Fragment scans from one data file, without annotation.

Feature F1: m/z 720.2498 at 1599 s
(720.2480, 100)
(206.0841, 36)
(702.2391, 8)
(207.0868, 5)
(703.2383, 3)
(704.2470, 1)
